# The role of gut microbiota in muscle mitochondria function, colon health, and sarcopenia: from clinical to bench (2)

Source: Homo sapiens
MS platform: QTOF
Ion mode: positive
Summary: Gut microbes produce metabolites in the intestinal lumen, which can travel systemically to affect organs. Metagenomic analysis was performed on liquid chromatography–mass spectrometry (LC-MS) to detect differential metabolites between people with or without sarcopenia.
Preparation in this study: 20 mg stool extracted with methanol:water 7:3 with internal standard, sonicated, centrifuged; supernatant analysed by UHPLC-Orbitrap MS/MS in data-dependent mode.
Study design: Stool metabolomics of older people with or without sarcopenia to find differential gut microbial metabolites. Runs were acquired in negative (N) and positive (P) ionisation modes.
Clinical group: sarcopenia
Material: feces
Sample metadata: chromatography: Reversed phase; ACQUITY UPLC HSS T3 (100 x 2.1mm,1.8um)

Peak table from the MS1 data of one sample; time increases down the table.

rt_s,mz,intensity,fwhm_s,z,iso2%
11,130.2,3.5e2,6,-,-
17,925.0,2.5e2,3,-,-
22,130.2,4.3e2,13,-,-
36,159.0,3.7e2,18,-,-
40,960.0,3.0e2,6,-,-
41,285.9,1.3e3,2,-,-
41,369.9,8.8e2,2,-,-
41,363.0,8.6e2,3,-,-
41,616.9,4.9e2,2,-,-
41,267.9,4.8e2,2,-,-
41,141.9,4.6e2,2,-,-
41,285.0,1.2e3,3,-,-
41,540.9,1.1e3,2,-,-
41,443.0,8.1e2,2,-,-
41,460.9,5.1e2,3,-,-
41,207.1,4.9e2,3,-,-
42,220.9,9.5e2,3,-,-
42,382.9,8.3e2,3,-,-
42,237.9,7.9e2,2,-,-
42,558.9,6.5e2,3,-,-
42,638.9,6.4e2,2,-,-
42,303.0,5.2e2,4,-,-
42,380.9,3.6e2,4,-,-
42,465.0,3.5e2,2,-,-
42,542.9,3.4e2,2,-,-
42,556.9,1.5e3,3,1,-
42,458.9,1.5e3,4,-,-
42,480.9,1.4e3,3,-,-
42,578.9,1.4e3,3,-,-
42,223.0,1.3e3,4,-,-
42,514.9,1.1e3,2,-,-
42,572.9,1.0e3,3,-,-
42,392.9,9.0e2,8,-,-
42,498.9,8.3e2,2,-,-
42,476.9,7.3e2,3,-,-
42,596.9,6.9e2,2,-,-
42,654.9,6.4e2,2,-,-
42,400.9,5.7e2,2,-,-
42,574.9,4.4e2,2,-,-
42,580.9,4.2e2,2,-,-
42,670.9,4.1e2,2,-,-
42,736.9,3.8e2,2,-,-
43,610.8,2.1e3,2,-,-
43,334.9,2.0e3,3,-,-
43,236.9,1.6e3,3,-,-
43,474.9,1.6e3,3,-,-
43,528.8,1.3e3,2,-,-
43,416.9,1.0e3,2,-,-
43,612.8,9.1e2,2,-,-
43,430.9,8.8e2,2,-,-
43,626.8,8.4e2,2,-,-
43,530.8,5.8e2,2,-,-
43,656.9,3.5e2,2,-,-
44,198.0,5.9e2,5,-,-
45,112.9,1.7e3,3,-,-
45,114.9,1.1e3,3,-,-
46,87.1,1.2e3,2,-,-
46,60.1,4.8e2,4,-,-
47,398.9,5.2e2,2,-,-
47,512.9,9.8e2,2,-,-
47,414.9,9.8e2,2,-,-
47,334.9,8.7e2,2,-,-
47,610.8,7.5e2,2,-,-
47,496.9,6.7e2,2,-,-
47,528.8,6.2e2,2,-,-
47,318.9,6.0e2,2,-,-
48,236.0,6.0e2,2,-,-
48,205.1,1.3e3,5,-,-
48,194.0,1.1e3,3,-,-
48,141.0,8.1e2,4,-,-
49,187.1,2.0e3,2,-,-
49,301.2,1.7e3,3,-,-
49,201.2,1.6e3,3,-,-
49,156.0,1.5e3,5,-,-
49,200.1,1.1e3,5,-,-
49,107.1,8.2e2,3,-,-
49,288.3,7.6e2,1,-,-
49,198.1,6.7e2,3,-,-
49,268.2,5.9e2,2,-,-
49,206.0,5.3e2,3,-,-
49,123.1,4.1e2,4,-,-
49,183.1,2.3e3,3,-,-
49,154.1,1.7e3,2,-,-
49,213.1,1.0e3,4,-,-
49,168.0,5.9e2,3,-,-
49,265.1,5.5e2,3,-,-
49,260.1,5.3e2,2,-,-
50,166.1,1.9e3,4,-,-
50,303.2,1.6e3,1,-,-
50,261.2,1.5e3,2,1,-
50,267.1,1.3e3,1,-,-
50,296.2,1.1e3,2,-,-
50,289.2,9.0e2,2,-,-
50,102.1,5.9e2,2,-,-
50,197.1,4.9e2,2,-,-
50,153.1,4.8e2,2,-,-
50,363.1,4.5e2,3,-,-
50,290.1,2.3e3,2,-,-
50,155.1,1.8e3,2,-,-
50,100.1,1.5e3,3,-,-
